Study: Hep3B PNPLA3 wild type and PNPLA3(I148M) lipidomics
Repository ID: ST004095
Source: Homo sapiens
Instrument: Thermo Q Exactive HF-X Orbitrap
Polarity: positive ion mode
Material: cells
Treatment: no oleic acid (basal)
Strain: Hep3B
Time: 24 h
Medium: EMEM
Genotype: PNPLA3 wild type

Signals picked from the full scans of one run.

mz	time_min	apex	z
1467.0060	18.51	1.6e7	1
636.6652	18.57	1.3e7	1
764.6761	18.57	1.1e7	1
678.6758	18.64	9.2e6	1
1390.9753	18.64	7.4e6	1
1416.9903	18.70	2.9e7	1
790.6918	18.70	1.4e7	1
866.7233	18.71	1.8e7	1
840.7074	18.73	2.0e7	1
1443.0061	18.79	4.9e7	1
892.7389	18.83	7.7e6	-
942.7545	18.86	9.6e6	1
1469.0213	18.89	3.1e7	1
842.7228	18.95	1.8e7	1
816.7070	18.96	2.8e7	1
790.6918	18.98	1.0e7	1
797.6623	19.02	1.4e7	1
792.7071	19.04	1.5e8	1
771.6466	19.04	1.9e7	1
521.4561	19.04	1.1e7	1
766.6916	19.05	2.0e8	1
740.6759	19.05	7.9e7	1
495.4405	19.05	1.0e7	1
745.6268	19.05	7.2e6	1
968.7698	19.08	1.3e7	1
918.7538	19.08	1.1e7	1
1419.0053	19.11	1.4e7	1
823.6782	19.14	8.0e6	1
1445.0207	19.15	4.0e7	1
868.7383	19.17	6.3e7	1
842.7226	19.17	5.5e7	1
1471.0363	19.24	4.1e7	1
880.7172	19.26	1.4e8	1
863.6908	19.26	5.1e7	1
907.7276	19.26	1.9e7	1
885.6726	19.26	1.2e7	1
944.7696	19.29	2.3e7	1
970.7851	19.32	1.1e7	1
844.7383	19.35	7.0e7	1
806.7227	19.35	5.2e7	1
818.7227	19.36	8.4e7	1
921.7721	19.36	3.4e7	-
894.7540	19.37	1.4e8	1
780.7070	19.37	6.3e7	1
868.7384	19.39	1.4e8	1
754.6914	19.39	1.9e7	1
899.7093	19.39	1.2e7	1
873.6933	19.39	1.1e7	1
832.7384	19.43	2.1e7	1
947.7876	19.45	1.3e7	-
920.7696	19.48	4.8e7	-
882.7543	19.48	1.0e7	1
946.7852	19.52	1.6e7	-
875.7089	19.57	1.4e7	1
1447.0358	19.57	1.2e7	1
870.7539	19.58	1.6e8	1
844.7383	19.58	1.2e8	1
896.7694	19.58	9.2e7	1
849.6937	19.58	1.1e7	1
1473.0504	19.58	8.6e6	1
825.6937	19.63	2.2e7	1
575.5029	19.64	2.0e7	1
876.7631	19.64	1.1e7	1
1649.4580	19.64	8.7e6	-
820.7382	19.65	7.9e8	1
1623.4430	19.65	2.2e7	1
794.7228	19.67	1.1e9	1
549.4873	19.67	6.3e7	1
521.4561	19.67	4.3e7	1
1571.4124	19.67	4.3e7	1
1597.4280	19.67	3.6e7	1
799.6779	19.67	2.0e7	1
577.5187	19.67	1.6e7	1
850.7471	19.67	1.2e7	1
908.7694	19.67	1.2e7	1
523.4720	19.68	5.1e7	1
495.4403	19.68	4.4e7	1
547.4716	19.68	1.4e7	1
882.7546	19.68	7.7e6	1
768.7072	19.70	4.4e8	1
1545.3964	19.70	2.6e7	1
1519.3806	19.70	9.9e6	1
551.5033	19.71	1.6e7	1
773.6625	19.71	1.2e7	1
846.7539	19.76	4.2e8	1
922.7849	19.76	5.5e7	1
1650.4619	19.76	9.9e6	1
896.7692	19.77	1.7e8	1
870.7537	19.80	1.7e8	1
875.7089	19.80	7.1e6	1
998.8161	19.82	1.3e7	1
782.7225	19.86	2.9e7	1
884.7694	19.86	2.7e7	1
851.7092	19.86	1.5e7	1
858.7542	19.87	1.1e7	1
877.7246	19.87	1.1e7	1
910.7850	19.89	1.7e7	1
972.8008	19.90	9.0e6	1
872.7694	19.92	2.2e8	1
948.8008	19.92	6.9e7	1
